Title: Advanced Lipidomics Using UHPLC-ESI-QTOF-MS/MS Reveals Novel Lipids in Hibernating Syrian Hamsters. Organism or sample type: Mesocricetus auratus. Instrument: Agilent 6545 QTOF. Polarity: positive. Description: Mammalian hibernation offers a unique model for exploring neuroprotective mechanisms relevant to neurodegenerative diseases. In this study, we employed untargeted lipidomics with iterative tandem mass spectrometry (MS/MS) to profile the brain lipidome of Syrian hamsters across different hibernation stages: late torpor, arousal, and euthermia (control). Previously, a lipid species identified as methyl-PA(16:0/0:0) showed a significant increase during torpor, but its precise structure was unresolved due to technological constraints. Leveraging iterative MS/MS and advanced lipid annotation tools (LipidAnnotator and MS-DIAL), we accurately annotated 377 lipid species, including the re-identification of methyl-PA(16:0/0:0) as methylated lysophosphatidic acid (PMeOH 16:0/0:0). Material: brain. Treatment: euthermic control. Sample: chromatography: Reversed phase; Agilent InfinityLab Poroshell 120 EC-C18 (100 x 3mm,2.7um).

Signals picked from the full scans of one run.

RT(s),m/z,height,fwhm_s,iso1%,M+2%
697,796.627,8.6e4,4,-,-
697,774.645,4.5e4,4,-,-
697,844.606,2.0e4,16,48,-
698,746.571,3.0e5,5,38,8
698,822.644,1.2e5,5,44,-
698,775.643,6.6e4,5,40,10
698,768.552,5.6e4,5,42,-
698,800.661,5.6e4,5,-,-
698,804.629,4.5e4,11,49,12
698,739.569,3.6e4,4,40,-
698,734.613,2.0e4,4,44,11
698,790.535,1.7e4,5,44,13
698,832.697,1.6e4,5,50,-
699,778.574,3.7e4,5,46,-
699,858.713,2.7e4,5,50,15
699,716.559,1.3e4,5,44,12
699,568.565,1.1e4,5,41,-
699,800.557,1.0e4,5,51,-
700,830.647,1.1e5,5,46,13
700,866.720,1.0e5,5,49,13
700,772.586,9.7e4,5,41,11
700,808.629,5.6e4,5,48,-
700,808.663,4.1e4,5,49,-
700,626.619,3.4e4,5,39,9
700,794.567,2.2e4,6,46,-
700,844.698,2.0e4,5,52,-
700,786.645,1.7e4,6,-,-
700,768.635,1.3e4,5,69,24
700,864.646,8.2e3,6,53,-
700,816.549,7.5e3,6,52,-
701,834.645,2.5e5,4,47,-
701,801.658,1.4e5,5,43,10
701,870.715,7.7e4,4,51,-
701,794.651,4.8e4,4,47,-
701,760.629,3.9e4,5,-,-
701,813.665,3.4e4,4,-,-
701,850.617,1.2e4,5,49,-
701,742.576,1.2e4,6,44,15
702,765.585,7.3e4,5,47,12
702,368.425,1.5e4,49,-,-
703,761.652,6.2e4,4,41,10
703,783.639,1.3e4,7,-,-
704,780.632,1.3e5,4,42,-
704,816.704,8.2e4,4,49,12
704,638.619,6.1e4,5,40,-
704,758.651,5.6e4,4,44,-
704,623.620,3.2e4,6,41,10
704,787.667,2.2e4,5,-,-
704,827.674,1.4e4,5,44,-
704,826.676,1.2e4,5,-,-
704,840.648,1.1e4,12,45,-
704,805.678,1.0e4,5,-,-
704,565.566,7.7e3,7,47,-
704,580.566,7.3e3,5,-,-
705,806.648,4.4e4,5,48,-
705,842.719,3.0e4,4,52,-
705,784.664,2.2e4,4,51,-
706,806.606,1.6e4,5,-,-
706,817.650,1.2e4,5,-,-
707,526.519,5.8e4,5,36,6
707,776.620,2.2e4,5,43,-
707,799.668,1.6e4,5,-,-
708,780.592,3.8e5,4,49,12
708,548.504,1.5e5,5,34,6
708,802.573,1.0e5,4,44,14
708,807.598,7.4e4,5,40,-
708,818.649,5.5e4,4,44,-
708,824.555,3.2e4,4,46,16
708,838.644,2.7e4,5,49,-
708,796.665,1.8e4,4,56,-
708,854.719,1.6e4,5,59,17
708,475.414,1.5e4,5,28,-
708,746.605,1.3e4,6,44,-
708,843.667,1.3e4,6,57,20
708,589.530,9.9e3,6,41,-
709,802.635,6.7e4,6,44,12
709,704.559,1.5e4,4,42,-
709,640.588,1.2e4,23,-,-
709,589.461,1.1e4,26,35,11
710,774.539,2.6e4,4,43,-
710,836.659,2.5e4,3,46,-
710,691.527,1.7e4,3,-,-
710,833.611,1.0e4,4,-,-
710,868.735,8.9e3,4,61,-
711,730.576,5.7e5,5,40,8
711,752.557,9.1e4,4,39,-
711,788.626,7.3e4,5,45,-
711,686.572,5.0e4,4,45,12
711,772.621,4.3e4,5,49,-
711,830.677,1.3e4,6,48,-
711,727.596,9.5e3,4,-,-
711,856.690,7.7e3,5,59,-
712,826.679,1.5e6,5,50,14
712,884.732,1.2e6,4,56,15
712,808.668,1.0e6,5,55,-
712,858.715,2.6e5,4,49,12
712,782.652,2.6e5,5,45,-
712,748.622,6.9e4,5,43,9
712,1674.328,5.8e4,3,109,55
712,814.644,5.3e4,5,49,-
712,664.625,3.8e4,5,42,-
712,646.613,3.2e4,5,42,-
712,798.637,3.0e4,5,52,-
712,1648.311,2.9e4,3,106,-
712,1583.261,1.2e4,3,-,-
712,638.608,8.0e3,5,-,-
713,848.661,9.3e5,6,52,13
713,756.592,5.3e5,6,42,9
713,800.662,3.3e5,5,45,-
713,774.638,2.6e5,5,40,9
713,822.644,2.1e5,5,45,12
713,864.633,3.0e4,6,47,-
713,866.661,2.6e4,6,50,17
714,778.572,5.9e4,6,41,-
714,577.519,2.2e4,4,38,-
714,930.661,9.5e3,8,52,-
714,796.619,8.4e3,5,53,-
715,667.528,1.4e5,6,39,8
715,612.556,5.1e4,4,37,9
715,617.512,3.4e4,4,38,-
715,645.545,2.9e4,3,-,-
715,873.267,2.9e4,3,82,65
715,627.534,2.0e4,4,39,15
715,683.501,1.6e4,3,42,-
715,341.305,1.5e4,4,-,-
715,832.240,1.5e4,3,-,-
715,703.598,1.4e4,7,48,-
715,581.561,9.1e3,34,40,-
716,662.573,4.3e5,4,42,8
716,652.637,4.2e5,4,39,7
716,594.582,9.7e4,4,42,10
716,576.571,5.1e4,4,40,9
716,616.564,2.1e4,4,43,-
716,620.597,1.7e4,5,44,11
716,783.609,1.5e4,5,27,-
716,638.572,1.3e4,6,37,-
716,602.587,7.8e3,8,46,-
716,804.587,7.4e3,8,47,-
717,813.687,1.2e6,5,49,11
717,868.738,1.1e6,4,57,14
717,810.684,1.1e6,4,50,13
717,832.667,9.5e5,4,52,13
717,792.672,1.7e5,4,47,12
717,835.669,1.4e5,5,-,-
717,678.651,6.9e4,6,41,-
717,784.666,4.7e4,4,47,-
717,842.719,4.4e4,4,46,-
717,806.649,4.1e4,4,45,-
717,648.628,1.2e4,4,43,-
717,914.666,1.2e4,4,-,-
717,766.655,7.6e3,4,59,22
718,787.669,5.5e4,4,51,21
718,917.668,7.7e3,4,-,-
719,828.694,2.7e5,4,56,19
719,850.676,2.4e5,4,46,11
719,802.678,1.8e5,3,61,18
719,824.660,1.5e5,4,46,-
719,704.667,1.2e5,5,45,10
719,790.633,1.0e5,4,44,-
719,886.746,6.8e4,4,51,14
719,860.730,4.3e4,4,51,-
719,774.601,2.5e4,4,45,-
719,666.639,1.2e4,5,-,-
719,141.139,1.2e4,380,-,-
719,640.621,9.9e3,4,43,-
719,628.602,7.8e3,4,-,-
719,812.614,7.6e3,5,-,-
720,816.650,5.2e5,5,46,10
720,874.702,2.0e5,5,50,12
720,862.675,5.5e4,4,50,-
720,838.631,3.4e4,6,43,34
720,840.691,3.0e4,4,55,-
720,873.735,2.8e4,4,-,-
720,800.618,2.5e4,4,48,-
720,822.682,2.1e4,3,56,-
720,898.745,2.1e4,4,53,-
720,767.600,1.9e4,4,44,-
720,762.645,1.5e4,4,51,-
720,744.590,1.3e4,5,47,17
721,836.664,1.9e5,4,45,-
721,842.664,1.3e5,5,45,11
721,796.667,6.4e4,4,52,-
721,900.717,4.5e4,5,50,15
721,793.617,2.5e4,4,54,-
721,668.619,2.0e4,23,42,-
721,770.607,1.2e4,4,50,-
721,864.646,1.0e4,6,48,-
722,808.622,2.5e4,4,51,22
722,654.650,1.3e4,4,50,-
722,830.603,8.0e3,5,58,43
722,156.138,7.8e3,384,-,-
723,834.681,3.6e5,4,-,-
723,870.752,3.0e5,4,49,-
723,721.508,2.8e5,23,44,8
723,812.699,2.4e5,4,-,-
723,808.663,3.9e4,4,-,-
723,844.735,2.7e4,4,53,-
723,786.681,2.6e4,4,-,-
723,680.665,1.3e4,4,40,-
724,663.454,7.9e4,24,42,9
